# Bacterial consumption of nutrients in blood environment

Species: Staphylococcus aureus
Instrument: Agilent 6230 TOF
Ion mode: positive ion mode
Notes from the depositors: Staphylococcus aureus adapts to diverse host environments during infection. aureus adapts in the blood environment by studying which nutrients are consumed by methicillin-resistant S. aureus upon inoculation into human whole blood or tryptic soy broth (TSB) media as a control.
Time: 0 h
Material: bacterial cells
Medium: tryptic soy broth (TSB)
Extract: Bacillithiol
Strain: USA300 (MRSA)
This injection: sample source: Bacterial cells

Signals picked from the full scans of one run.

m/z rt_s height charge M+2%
492.327 51 4.3e4 - -
504.330 53 4.1e4 1 -
538.340 54 5.5e4 - -
660.429 57 1.6e5 1 -
604.452 57 1.6e5 1 11
539.326 57 1.2e5 1 17
920.658 57 5.7e4 1 -
696.348 57 5.1e4 - -
894.559 58 9.2e5 1 21
880.544 58 7.3e5 1 21
405.250 58 5.3e5 - -
422.253 58 3.4e5 1 6
524.335 58 2.9e5 1 -
618.467 58 2.7e5 1 11
936.519 58 2.3e5 1 24
1042.550 58 2.2e5 1 25
531.280 58 1.8e5 1 -
892.544 58 1.8e5 1 -
436.249 58 1.6e5 - -
546.341 58 8.2e4 - -
864.550 58 8.0e4 1 26
616.453 58 5.7e4 1 -
523.329 58 5.6e4 - -
1084.697 58 5.2e4 1 57
776.558 58 4.7e4 1 -
796.532 58 4.5e4 1 -
878.564 58 3.9e4 1 -
406.258 59 9.2e6 1 6
447.286 59 3.4e5 1 -
533.343 59 2.4e5 1 -
464.300 59 1.9e5 1 -
475.302 59 1.7e5 - -
547.358 59 1.7e5 - -
535.357 59 1.6e5 1 -
288.180 59 1.3e5 - -
548.331 59 1.1e5 - -
521.344 59 9.5e4 1 -
420.273 59 9.3e4 - -
391.292 59 8.9e4 - -
473.327 59 6.8e4 - -
574.324 59 6.7e4 - -
371.107 59 4.6e4 1 -
838.422 59 4.5e4 - -
516.323 59 3.8e4 - -
579.283 59 3.6e4 - -
450.215 60 4.7e4 - -
266.287 60 4.6e4 - -
766.466 60 4.4e4 1 -
684.408 60 4.2e4 - -
502.325 60 3.8e4 - -
637.312 61 7.3e4 1 -
439.310 61 6.5e4 - -
695.352 61 3.8e4 - -
1068.699 62 3.3e6 1 34
720.418 62 4.0e4 - -
820.459 63 6.0e5 1 17
1067.689 63 8.0e4 - -
481.326 63 5.4e4 - -
469.321 63 4.7e4 - -
696.484 63 4.4e4 1 -
950.621 63 4.2e4 1 -
670.470 63 3.9e4 1 -
489.317 64 3.7e5 1 8
297.284 64 5.9e4 - -
355.292 64 5.6e4 - -
458.261 64 4.8e4 - -
205.090 64 4.4e4 - -
506.348 64 4.0e4 - -
1151.754 64 3.6e4 - -
663.458 65 2.0e6 1 12
279.164 65 8.8e5 1 -
266.154 65 4.0e5 - -
912.565 65 3.1e5 1 19
721.497 65 2.9e5 1 -
723.511 65 2.3e5 1 -
199.174 65 2.0e5 - -
709.503 65 1.8e5 1 15
259.196 65 1.3e5 1 -
289.253 65 9.1e4 - -
305.261 65 7.3e4 1 -
149.024 65 6.3e4 - -
287.233 65 6.3e4 - -
309.248 65 6.2e4 - -
631.147 65 5.6e4 - -
319.286 65 5.3e4 - -
609.163 65 5.3e4 1 -
235.176 65 4.9e4 - -
341.276 65 4.6e4 - -
704.482 65 4.4e4 1 -
363.217 65 4.3e4 - -
250.122 66 5.6e6 1 2
223.095 66 2.3e5 - -
195.109 66 9.3e4 - -
170.058 66 7.6e4 - -
253.188 66 7.0e4 - -
315.182 66 7.0e4 - -
81.067 66 6.7e4 - -
363.313 66 6.1e4 - -
227.200 66 5.8e4 - -
377.327 66 5.4e4 1 -
317.273 66 3.6e4 - -
338.346 67 1.2e6 1 4
282.283 67 4.1e5 - -
267.176 67 3.7e5 - -
283.280 67 9.7e4 - -
310.314 67 9.4e4 - -
1000.786 67 8.3e4 1 28
224.104 67 7.8e4 - -
217.183 67 7.5e4 - -
349.299 67 7.5e4 - -
505.412 67 6.8e4 - -
396.333 67 5.9e4 1 -
179.109 67 4.5e4 - -
280.266 67 4.5e4 - -
354.341 67 4.4e4 - -
398.247 67 4.0e4 - -
333.300 67 3.9e4 - -
197.154 67 3.8e4 - -
432.243 68 1.8e6 1 5
437.199 68 9.9e5 1 5
415.216 68 9.6e5 1 5
544.367 68 4.3e5 1 9
453.173 68 3.5e5 1 12
1099.638 68 2.0e5 1 29
1094.682 68 1.9e5 1 29
846.443 68 1.7e5 1 18
460.276 68 1.4e5 1 -
851.398 68 1.3e5 1 -
535.260 68 1.1e5 - -
867.373 68 1.0e5 1 25
336.327 68 7.9e4 - -
446.261 68 6.3e4 - -
284.297 68 5.9e4 - -
275.258 68 5.6e4 - -
256.264 68 5.1e4 - -
536.270 68 4.1e4 - -
159.155 68 4.0e4 - -
314.306 68 4.0e4 - -
495.241 68 3.6e4 - -
249.209 69 2.6e5 - -
163.110 69 8.7e4 - -
208.101 69 7.3e4 - -
307.251 69 6.2e4 - -
341.271 69 5.7e4 - -
167.140 69 3.9e4 - -
327.254 70 6.6e4 - -
473.348 70 4.6e4 - -
447.133 70 4.4e4 - -
487.362 70 3.7e4 - -
680.482 71 3.4e5 1 11
726.465 71 2.8e5 1 13
685.438 71 2.3e5 1 12
743.479 71 1.6e5 1 17
174.116 71 8.8e4 - -
783.501 71 7.0e4 - -
459.333 71 6.9e4 - -
385.298 71 6.5e4 - -
401.292 71 5.6e4 - -
313.234 71 4.2e4 - -
139.114 71 3.7e4 - -
784.540 72 1.2e5 1 -
371.281 72 8.9e4 1 -
513.141 72 8.6e4 - -
429.323 72 8.0e4 1 -
59.050 73 1.5e7 - -
117.091 73 8.3e6 - -
792.608 73 3.0e6 1 17
100.076 73 2.2e6 - -
105.090 73 8.3e5 - -
88.075 73 8.2e5 - -
75.044 73 3.7e5 - -
89.062 73 2.5e5 - -
133.087 73 2.5e5 - -
147.103 73 1.9e5 - -
143.118 73 1.8e5 - -
121.118 73 1.6e5 - -
75.078 73 1.5e5 - -
708.513 73 1.2e5 - -
133.119 73 1.1e5 - -
107.106 73 1.1e5 - -
736.543 73 9.8e4 1 18
131.106 73 9.2e4 - -
415.307 73 8.9e4 - -
83.061 73 8.5e4 - -
109.100 73 8.4e4 - -
148.130 73 6.6e4 - -
172.175 73 5.8e4 - -
357.267 73 4.9e4 - -
57.069 73 3.9e4 - -
328.288 73 3.8e4 - -
296.292 73 3.8e4 - -
271.192 74 2.1e5 1 -
113.096 74 1.1e5 - -
701.410 74 7.3e4 1 20
229.144 76 1.2e5 - -
207.162 76 1.0e5 - -
183.082 77 1.3e5 - -
145.123 77 1.0e5 - -
127.111 77 8.2e4 - -
218.157 77 5.5e4 - -
915.600 77 5.1e4 1 -
901.586 77 4.6e4 1 -
179.101 77 4.2e4 - -
295.291 78 1.9e5 - -
192.071 78 1.7e5 - -
445.317 78 6.0e4 - -
130.159 79 8.9e6 1 -
102.091 79 1.1e6 1 -
84.080 79 7.5e5 1 -
171.186 79 2.4e5 - -
160.134 79 1.8e5 - -
163.134 79 1.5e5 - -
471.277 79 1.3e5 1 -
73.065 79 1.1e5 - -
178.125 79 9.8e4 - -
516.248 79 9.3e4 1 -
188.202 79 9.0e4 - -
146.117 79 8.7e4 - -
297.289 79 7.6e4 - -
123.094 79 6.8e4 - -
503.358 79 5.1e4 - -
55.053 79 4.3e4 - -
489.343 79 3.7e4 - -
111.116 80 9.0e5 1 -
129.126 80 5.3e5 - -
170.155 80 2.0e5 - -
116.105 80 1.2e5 - -
187.171 80 1.2e5 - -
69.069 80 1.0e5 - -
149.117 80 7.0e4 - -
544.367 80 6.9e4 - -
190.073 80 5.7e4 - -
537.399 81 1.8e5 - -
538.392 81 7.0e4 - -
186.065 81 6.3e4 - -
929.616 81 5.3e4 1 23
105.042 82 7.6e5 - -
64.015 82 5.0e5 1 -
81.031 82 2.8e5 - -
505.339 82 9.8e4 - -
493.259 82 7.5e4 1 -
1061.492 82 6.8e4 1 84
144.068 82 5.7e4 - -
1117.555 82 5.0e4 1 87
146.075 82 4.9e4 - -
750.409 82 4.7e4 1 59
176.093 82 3.9e4 - -
130.052 83 3.4e5 - -
158.083 83 2.7e5 - -
389.255 83 2.1e5 1 -
447.298 83 1.8e5 - -
188.094 83 1.7e5 - -
663.359 83 1.5e5 1 -
425.316 83 1.0e5 - -
171.079 83 7.1e4 - -
331.213 84 2.2e5 - -
309.232 84 1.1e5 - -
149.080 84 4.7e4 - -
193.147 85 4.6e4 - -
532.438 85 3.7e4 - -
647.461 86 3.5e5 1 12
537.536 86 7.9e4 - -
384.349 86 5.9e4 - -
177.053 86 5.6e4 - -
132.065 88 6.1e4 - -
666.689 88 3.6e4 1 -
453.397 89 8.3e4 1 -
588.458 90 8.5e4 1 -
559.520 90 7.5e4 1 -
79.989 90 7.4e4 - -
406.331 90 5.6e4 - -
97.005 90 4.8e4 - -
197.133 90 3.7e4 - -
162.078 91 9.1e5 - -
163.084 91 1.2e5 1 -
505.339 91 9.4e4 - -
135.103 91 6.7e4 - -
483.355 91 6.4e4 1 -
241.087 91 6.0e4 - -
496.307 91 5.3e4 - -
370.239 91 4.8e4 - -
130.051 92 4.0e5 - -
471.276 92 3.3e5 1 -
170.083 92 3.2e5 - -
273.171 92 2.7e5 1 -
493.258 92 2.7e5 - -
389.255 92 2.5e5 1 -
358.238 92 2.2e5 1 -
188.094 92 2.1e5 - -
447.298 92 2.0e5 - -
453.264 92 1.4e5 1 -
425.316 92 1.2e5 1 -
171.082 92 1.1e5 - -
144.068 92 1.0e5 - -
251.068 92 9.3e4 - -
225.088 92 9.0e4 - -
513.323 92 6.6e4 - -
442.342 92 6.3e4 - -
538.382 92 5.7e4 - -
535.305 92 5.6e4 1 -
211.146 92 5.6e4 - -
448.296 92 5.2e4 - -
292.096 92 5.0e4 - -
203.106 92 4.6e4 - -
485.287 92 4.1e4 - -
499.306 92 3.8e4 - -
110.095 92 3.8e4 - -
495.307 92 3.6e4 - -
229.086 93 7.3e5 1 3
158.082 93 3.7e5 1 -
331.213 93 3.4e5 1 -
251.189 93 1.9e5 - -
309.232 93 1.2e5 - -
180.103 93 6.7e4 - -
106.047 93 6.6e4 - -
261.131 93 5.7e4 - -
240.088 93 4.9e4 - -
326.257 93 4.0e4 - -
216.128 93 3.8e4 - -
148.063 94 3.8e5 1 -
663.361 94 1.7e5 1 -
218.151 94 3.7e4 - -
197.056 95 1.5e5 1 -
326.136 95 1.2e5 1 -
218.106 95 1.0e5 - -
215.129 95 8.3e4 - -
116.069 95 7.9e4 - -
193.147 95 4.9e4 - -
342.120 95 4.9e4 - -
175.073 96 2.5e5 - -
74.060 98 1.2e5 - -
132.102 98 7.5e4 - -
197.131 98 7.3e4 - -
172.129 98 5.0e4 - -
104.071 98 3.6e4 - -
248.117 99 5.6e4 - -
399.304 99 4.6e4 - -
358.238 101 1.9e5 - -
134.082 101 6.2e4 - -
230.089 101 4.2e4 - -
189.089 102 3.7e5 1 -
399.309 102 4.4e4 - -
326.136 105 1.1e5 - -
175.073 106 2.5e5 1 -
197.056 106 7.3e4 - -
114.091 107 1.7e5 - -
173.081 108 8.5e4 - -
148.100 109 9.8e4 - -
248.117 109 5.9e4 - -
60.045 110 1.5e7 - -
118.086 110 6.4e6 - -
62.049 110 5.3e4 - -
538.339 110 4.7e4 - -
86.060 112 8.4e4 - -
211.072 113 7.5e5 1 1
189.089 113 4.3e5 1 -
252.099 113 9.6e4 - -
269.107 113 6.7e4 - -
227.046 113 6.2e4 - -
119.102 114 9.9e5 - -
212.151 115 5.9e4 - -
217.107 116 2.0e5 - -
455.218 117 6.9e4 1 -
338.113 117 6.5e4 - -
360.096 118 4.2e4 - -
61.043 121 1.4e6 - -
621.387 122 1.1e5 - -
599.404 122 4.2e4 - -
298.118 123 2.2e5 1 3
86.060 123 1.1e5 - -
320.102 123 4.0e4 - -
257.080 125 3.6e4 - -
217.107 127 2.5e5 1 -
121.116 127 9.5e4 - -
212.152 127 6.7e4 1 -
195.125 127 4.9e4 - -
198.047 127 4.8e4 - -
124.040 130 3.8e4 - -
843.423 132 3.8e4 1 -
222.101 133 1.9e5 1 5
244.083 133 1.1e5 - -
378.196 133 9.3e4 - -
285.109 133 6.8e4 - -
465.175 133 5.5e4 - -
599.405 134 4.3e4 - -
204.090 134 4.2e4 - -
622.390 134 3.9e4 1 -
717.470 135 4.7e4 1 16
523.475 136 6.6e4 - -
257.080 138 4.3e4 - -
79.021 147 4.8e4 - -
244.083 148 4.7e4 - -
311.138 149 9.1e4 1 -
227.179 149 8.0e4 - -
249.162 149 3.8e4 - -
289.156 149 3.6e4 - -
365.115 153 3.5e4 - -
284.103 158 5.5e4 - -
79.021 163 4.9e4 - -
227.179 164 9.2e4 - -
